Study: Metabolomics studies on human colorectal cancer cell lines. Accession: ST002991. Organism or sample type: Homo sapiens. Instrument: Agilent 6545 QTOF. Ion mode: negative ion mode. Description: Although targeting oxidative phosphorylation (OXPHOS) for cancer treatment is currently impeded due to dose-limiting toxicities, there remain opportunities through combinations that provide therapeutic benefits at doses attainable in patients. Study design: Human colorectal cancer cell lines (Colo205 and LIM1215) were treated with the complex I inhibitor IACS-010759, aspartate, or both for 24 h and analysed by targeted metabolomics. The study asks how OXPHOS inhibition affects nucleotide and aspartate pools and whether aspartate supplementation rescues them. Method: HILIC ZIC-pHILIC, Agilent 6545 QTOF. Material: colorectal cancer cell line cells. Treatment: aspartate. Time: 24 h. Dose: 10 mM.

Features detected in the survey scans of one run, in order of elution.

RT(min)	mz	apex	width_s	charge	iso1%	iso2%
13.32	152.045	2.2e3	9	-	-	-
13.34	280.903	2.6e3	225	-	-	-
13.34	139.014	2.6e3	40	-	-	-
13.35	416.091	6.0e3	5	-	-	-
13.35	313.952	2.9e3	34	-	-	-
13.36	173.056	2.4e3	18	-	-	-
13.37	122.968	5.7e3	103	-	-	-
13.38	99.045	2.6e3	36	-	-	-
13.39	102.056	2.2e3	38	-	-	-
13.41	188.956	2.8e3	88	-	-	-
13.41	215.056	2.8e3	20	-	-	-
13.44	294.903	2.4e3	55	-	-	-
13.45	120.053	5.0e3	15	-	-	-
13.45	143.035	3.9e3	41	-	-	-
13.45	807.990	2.8e3	310	-	-	-
13.47	179.035	1.0e4	25	-	-	-
13.47	179.051	5.2e3	26	-	-	-
13.47	180.036	3.1e3	9	-	-	-
13.47	245.920	2.5e3	5	-	-	-
13.50	560.899	1.1e4	11	-	-	-
13.50	135.045	3.8e3	25	-	-	-
13.50	60.994	3.3e3	45	-	-	-
13.51	326.031	3.1e3	12	-	-	-
13.54	416.111	3.5e3	4	-	-	-
13.56	115.921	5.0e3	138	-	-	-
13.56	156.949	2.2e3	24	-	-	-
13.57	235.972	2.9e3	110	-	-	-
13.59	243.062	2.4e3	23	-	-	-
13.59	152.996	2.3e3	16	-	-	-
13.60	180.035	3.8e3	15	-	-	-
13.62	310.901	2.5e3	46	-	-	-
13.62	430.971	2.2e3	5	-	-	-
13.63	174.972	2.4e3	5	-	-	-
13.64	352.098	8.1e3	49	-	-	-
13.64	180.051	2.3e3	13	-	-	-
13.67	311.189	2.6e3	93	-	-	-
13.69	146.082	3.4e3	9	-	-	-
13.71	244.906	3.1e3	57	-	-	-
13.71	325.204	2.4e3	35	-	-	-
13.72	188.939	5.6e3	88	-	-	-
